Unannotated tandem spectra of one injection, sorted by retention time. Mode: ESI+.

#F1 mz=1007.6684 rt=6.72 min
MZ;Abundance
184.0720;10
247.2376;8
252.2471;8
252.2698;16
256.0844;9
264.2162;15
264.2678;100
265.2762;21
266.2773;9
272.2535;12
274.0735;25
274.0966;46
282.2656;15
292.1023;18
506.4854;12
518.4904;51
519.4967;22
520.4828;7
536.5016;45
537.4426;8
537.5093;47
698.5432;15

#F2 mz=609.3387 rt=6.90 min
MZ;Abundance
102.9658;3
175.0706;3
184.0713;9
203.1324;3
264.2783;3
277.1929;3
283.2658;4
301.1396;14
302.1453;6
329.2450;6
333.2385;9
334.2148;4
335.1710;4
340.1624;3
378.0680;3
510.4869;5
607.2462;4
607.3239;17
607.4046;5
607.5420;5
609.3404;100

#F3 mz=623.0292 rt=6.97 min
MZ;Abundance
269.9352;7
287.9442;6
289.9427;12
290.9239;9
309.9523;5
311.9452;6
331.9530;11
351.9570;9
353.9503;7
373.9618;5
393.9688;25
413.9780;19
415.9732;18
455.9864;20
457.9842;8
475.9949;28
477.9895;47
540.0067;100
541.0134;16
558.0158;31
559.0188;6
623.0329;89

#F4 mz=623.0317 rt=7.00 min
MZ;Abundance
125.9905;5
287.9478;8
289.9428;5
290.9252;6
291.9318;6
331.9516;11
349.9628;7
351.9499;7
373.9711;7
393.9718;29
413.9756;17
415.9725;14
455.9872;22
457.9886;8
475.9933;29
477.9868;50
478.9760;7
540.0057;100
541.0018;14
558.0177;36
559.0251;5
623.0313;86

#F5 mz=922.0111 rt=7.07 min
MZ;Abundance
132.9645;3
134.9968;4
184.0354;4
184.0712;23
253.1287;4
301.1229;7
302.2104;3
318.2355;3
352.8456;3
512.8000;3
725.5060;4
726.6163;6
789.9456;4
922.0183;100

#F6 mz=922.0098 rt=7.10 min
MZ;Abundance
169.0678;4
178.0070;3
184.0721;11
215.1780;4
301.1088;7
301.1353;8
593.0312;3
721.0786;4
922.0156;100

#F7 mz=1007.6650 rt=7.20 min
MZ;Abundance
184.0764;7
252.2619;12
253.2726;5
256.0798;11
264.2663;100
265.2662;14
274.0908;27
275.0981;6
282.2851;9
283.2813;7
292.1071;10
506.4677;9
506.4970;17
507.4894;7
518.4929;47
519.5014;21
520.5110;8
536.5045;60
537.4952;18
538.5187;8
557.5215;5
698.5452;14

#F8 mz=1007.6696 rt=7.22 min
MZ;Abundance
184.0739;13
197.0453;5
215.0525;7
252.2657;12
256.0885;5
264.2669;100
265.2708;20
272.2603;9
274.0944;55
282.2784;8
292.1027;11
506.4672;6
506.4991;10
507.4968;7
518.4915;36
519.4900;11
520.4999;8
536.4136;6
536.5084;59
537.5101;22
538.5185;7
698.5343;10

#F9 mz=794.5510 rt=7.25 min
MZ;Abundance
107.0914;6
151.1084;6
161.1353;5
163.1102;8
184.0711;100
185.0723;13
186.0742;9
277.2173;6
283.0256;7
295.2299;9
341.3006;7
351.2466;10
532.4671;10
535.4308;30
536.4413;17
617.4803;15
618.5281;7
630.4440;7
631.4528;7
632.4589;6
635.5206;5
737.5590;7

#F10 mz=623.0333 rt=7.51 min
MZ;Abundance
245.9373;8
287.9476;6
289.9454;8
290.9294;5
291.9403;6
331.9507;12
334.2387;8
351.9559;8
393.9677;28
395.9677;6
413.9762;22
415.9686;15
455.9865;21
457.9803;10
475.9928;18
477.9899;33
478.9856;7
540.0049;100
540.9924;10
558.0150;33
559.0117;6
623.0311;86

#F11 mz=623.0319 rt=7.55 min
MZ;Abundance
125.9917;7
184.0702;8
247.9304;6
287.9498;6
289.9426;8
331.9499;16
334.2398;8
351.9589;6
353.9515;7
391.9721;6
393.9679;23
413.9770;18
415.9693;12
455.9920;18
457.9744;9
475.9877;25
477.9917;44
478.9950;8
540.0068;96
541.0109;11
558.0109;33
623.0328;100

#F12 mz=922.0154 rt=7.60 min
MZ;Abundance
146.9837;7
173.0260;5
184.0717;33
191.1366;5
226.9478;6
246.9661;5
301.1273;11
302.2159;5
392.2250;5
478.3109;5
607.1511;5
738.4988;5
789.9827;7
902.5623;5
922.0080;100

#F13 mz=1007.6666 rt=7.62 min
MZ;Abundance
167.0327;6
232.0833;5
252.2679;13
253.2767;5
256.0811;5
264.2660;100
265.2721;20
272.2549;15
274.0912;48
275.0969;5
282.2738;12
292.0977;15
293.1013;4
506.4886;13
507.4950;4
518.4971;48
519.4891;14
520.4969;9
536.5024;68
537.5042;30
538.5132;8
698.5552;8

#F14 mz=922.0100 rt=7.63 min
MZ;Abundance
146.9828;7
184.0698;24
308.9048;5
387.2531;7
615.4683;6
664.4414;8
677.9852;6
751.4984;6
922.0099;100

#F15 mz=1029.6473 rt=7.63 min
MZ;Abundance
146.9814;4
184.0710;8
254.2424;4
314.0806;7
327.2643;4
331.9680;3
435.3254;3
477.1541;4
725.5425;4
738.5526;100
739.5480;47
740.4977;4
740.5540;27
741.5060;5
741.5569;4
986.6533;6
1029.6373;42

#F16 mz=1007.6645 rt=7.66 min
MZ;Abundance
167.0337;12
247.2412;6
252.2652;22
264.2681;100
265.2697;16
272.2545;14
274.0912;61
275.0912;6
282.2780;16
292.1022;23
506.4950;13
507.4992;6
518.4924;45
519.4405;7
519.4967;23
520.5054;8
536.4992;80
537.5062;27
538.5007;7
538.5298;6
556.5211;7
698.5521;10

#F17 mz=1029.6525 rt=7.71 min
MZ;Abundance
196.8648;7
256.8267;3
262.2529;4
274.0838;3
282.2913;3
314.0750;5
315.2285;5
382.2955;4
413.2629;4
476.1426;5
554.5148;3
572.5219;4
666.4532;4
738.5477;100
739.4034;3
739.5541;62
740.5547;17
741.5650;6
985.6685;6
986.7051;5
1011.6285;6
1029.6416;32

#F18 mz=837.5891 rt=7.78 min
MZ;Abundance
125.0039;4
146.9832;10
184.0726;100
185.0662;4
226.9442;4
652.5599;6
652.5959;12
653.5781;6
655.5138;3
656.4844;3
721.4730;4
776.5079;3
776.5638;3
776.6197;6
777.6295;4
778.5823;3
779.5013;4
835.6277;5
835.6757;3
837.5842;63

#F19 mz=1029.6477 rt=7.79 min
MZ;Abundance
173.0359;4
184.0794;3
200.9546;5
216.9270;3
226.9452;3
292.1009;4
314.0870;3
440.8539;3
738.3390;4
738.3879;6
738.5555;100
739.5539;42
740.5600;14
741.5403;4
801.8752;3
949.0799;3
985.6545;5
1029.6427;41

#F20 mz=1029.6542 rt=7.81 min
MZ;Abundance
184.0654;6
200.9489;4
226.9487;4
314.0786;4
725.5616;6
738.3034;7
738.3684;10
738.4340;11
738.5508;100
739.2632;4
739.4011;4
739.5460;33
740.4605;4
740.5126;14
740.5627;16
742.5610;6
985.6212;7
985.6655;6
1026.8439;4
1029.6489;38

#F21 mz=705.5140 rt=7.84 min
MZ;Abundance
184.0712;100
185.0786;6
705.5129;34

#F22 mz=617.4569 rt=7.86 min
MZ;Abundance
123.9963;1
125.9903;1
184.0728;1
197.0426;1
226.9523;1
264.2730;1
274.9391;1
301.1158;1
334.1890;1
334.2330;4
351.9521;1
352.2590;1
391.9706;1
413.9712;1
455.9785;1
475.9850;2
477.9729;1
539.9979;3
555.2399;1
558.0142;2
584.4628;1
617.4568;100

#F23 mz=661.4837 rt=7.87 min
MZ;Abundance
95.0887;6
184.0720;14
219.2156;5
318.2964;6
336.2932;12
468.3315;6
482.4368;6
659.4311;13
661.4834;100

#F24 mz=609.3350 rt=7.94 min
MZ;Abundance
124.9140;3
158.9514;3
200.9529;13
205.0865;3
206.1308;3
206.8909;4
219.9227;3
226.9351;4
283.2645;16
284.2711;4
334.2405;3
355.0620;3
364.2249;3
535.5296;3
606.4285;3
607.2873;7
607.3265;7
607.4541;3
609.3406;100

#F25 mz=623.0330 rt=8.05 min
MZ;Abundance
269.9399;5
287.9431;5
289.9424;7
311.9453;7
331.9460;13
334.2373;5
351.9589;10
352.9413;8
373.9701;5
393.9659;20
413.9758;10
415.9707;18
455.9858;21
457.9827;9
475.9932;30
477.9932;33
478.9823;4
540.0051;100
540.9791;8
541.0151;9
558.0179;31
623.0308;91

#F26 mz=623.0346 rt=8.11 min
MZ;Abundance
125.9905;9
204.9705;6
245.9368;8
267.9427;6
269.9308;6
329.9639;6
331.9510;13
351.9483;6
353.9563;10
393.9679;16
395.9713;6
413.9679;14
415.9643;13
455.9851;13
457.9852;7
475.9932;15
476.9978;8
477.9840;32
540.0056;100
541.0146;17
558.0154;33
623.0319;69

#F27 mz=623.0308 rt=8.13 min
MZ;Abundance
125.9883;6
269.9358;5
289.9466;8
290.9263;6
291.9392;6
292.9232;5
311.9444;7
331.9518;12
351.9607;12
353.9569;6
373.9669;8
393.9715;22
413.9818;17
415.9671;14
455.9818;22
457.9846;10
475.9760;18
477.9885;38
540.0031;100
541.0077;14
558.0182;38
623.0321;83

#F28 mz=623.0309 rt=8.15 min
MZ;Abundance
269.9396;5
274.9329;5
289.9469;9
291.9379;5
331.9497;15
334.2409;6
351.9628;7
373.9698;5
393.9659;24
413.9798;15
415.9699;18
455.9862;21
457.9799;6
475.9948;25
477.9906;34
478.9833;7
540.0055;100
541.0073;12
558.0142;25
620.4111;8
620.9161;6
623.0314;91

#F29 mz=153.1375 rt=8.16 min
MZ;Abundance
96.0810;5
125.1058;15
138.1302;4
153.1365;100

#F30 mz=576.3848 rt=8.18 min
MZ;Abundance
97.0271;5
176.0445;5
203.0521;6
268.2971;5
298.8613;5
301.1322;5
329.2360;5
336.2308;5
416.2845;5
463.2948;5
519.3180;5
551.2836;6
574.3716;7
576.3835;100

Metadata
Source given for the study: animalia
Mass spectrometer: maXis
Preparation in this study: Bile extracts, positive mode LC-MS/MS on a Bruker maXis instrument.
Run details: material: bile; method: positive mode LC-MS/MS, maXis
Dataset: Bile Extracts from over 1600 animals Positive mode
